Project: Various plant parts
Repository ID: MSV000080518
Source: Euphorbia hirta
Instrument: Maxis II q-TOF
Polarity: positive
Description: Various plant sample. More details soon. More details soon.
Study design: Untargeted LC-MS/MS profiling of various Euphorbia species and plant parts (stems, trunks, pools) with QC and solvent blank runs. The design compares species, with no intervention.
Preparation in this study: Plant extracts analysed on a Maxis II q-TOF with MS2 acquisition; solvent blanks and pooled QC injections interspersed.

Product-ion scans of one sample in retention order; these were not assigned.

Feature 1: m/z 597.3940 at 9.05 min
very strong (over 50%) at m/z 167.1063 597.3907.
strong (20 to 50%) at m/z 221.1537 233.1531 505.3264.
medium (5 to 20%) at m/z 121.1011 168.1088 299.1996 363.2291 506.3324.

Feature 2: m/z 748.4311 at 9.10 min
very strong (over 50%) at m/z 748.4291.
weak (up to 5%) at m/z 153.0178 168.1104 201.1102 229.1393 393.3195 469.1986 497.3188 519.2788 703.4268.

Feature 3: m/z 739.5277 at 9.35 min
very strong (over 50%) at m/z 739.5266.
weak (up to 5%) at m/z 281.1361 283.1606 335.2538 336.2565 402.2620 403.2617 541.3573 542.3574 559.3533.

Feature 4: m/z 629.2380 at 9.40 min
very strong (over 50%) at m/z 553.2162.
strong (20 to 50%) at m/z 413.3752 554.2192 629.2340.
medium (5 to 20%) at m/z 95.0857 260.1604 380.2060 395.3655 414.3780 597.2155.

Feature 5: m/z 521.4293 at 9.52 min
very strong (over 50%) at m/z 425.3777 443.3918.
strong (20 to 50%) at m/z 191.1800.
medium (5 to 20%) at m/z 203.1773 217.1918 313.1786 314.1834 407.3658 426.3811 444.3892.

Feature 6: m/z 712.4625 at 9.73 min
very strong (over 50%) at m/z 255.1588 335.2578 515.3720.
strong (20 to 50%) at m/z 516.3752.
medium (5 to 20%) at m/z 135.1170 243.2088 256.1610 261.2193 336.2609 533.3820.

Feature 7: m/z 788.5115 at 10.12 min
very strong (over 50%) at m/z 267.1589 335.2562 545.3819.
strong (20 to 50%) at m/z 527.3777 546.3858.
medium (5 to 20%) at m/z 261.2171 336.2607 587.3851 625.4534 788.5171.

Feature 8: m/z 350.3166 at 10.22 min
very strong (over 50%) at m/z 240.2404 314.2755.
strong (20 to 50%) at m/z 239.2361 315.2787.
medium (5 to 20%) at m/z 95.0845 109.0994 241.2423 258.2502 332.2892 333.2891.

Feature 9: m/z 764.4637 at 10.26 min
very strong (over 50%) at m/z 764.4628.
weak (up to 5%) at m/z 92.0388 123.1175 175.8181 233.1637 353.2697 485.2296 519.2957 586.4654 590.7432.

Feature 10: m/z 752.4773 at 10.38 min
very strong (over 50%) at m/z 269.1735 335.2554 529.3859.
strong (20 to 50%) at m/z 530.3892.
medium (5 to 20%) at m/z 149.1332 195.1389 270.1787 336.2608 505.2985 547.3988.

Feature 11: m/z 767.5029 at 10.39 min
very strong (over 50%) at m/z 767.4937.
medium (5 to 20%) at m/z 122.1049 147.0806 164.1238 191.1416 197.1520 231.1313 261.2185 551.4520 582.3754.

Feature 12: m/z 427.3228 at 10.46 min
very strong (over 50%) at m/z 151.0747.
strong (20 to 50%) at m/z 191.1061 203.1779 409.3061 427.3186.
medium (5 to 20%) at m/z 135.1150 152.0791 204.1832 205.1216 410.3162.
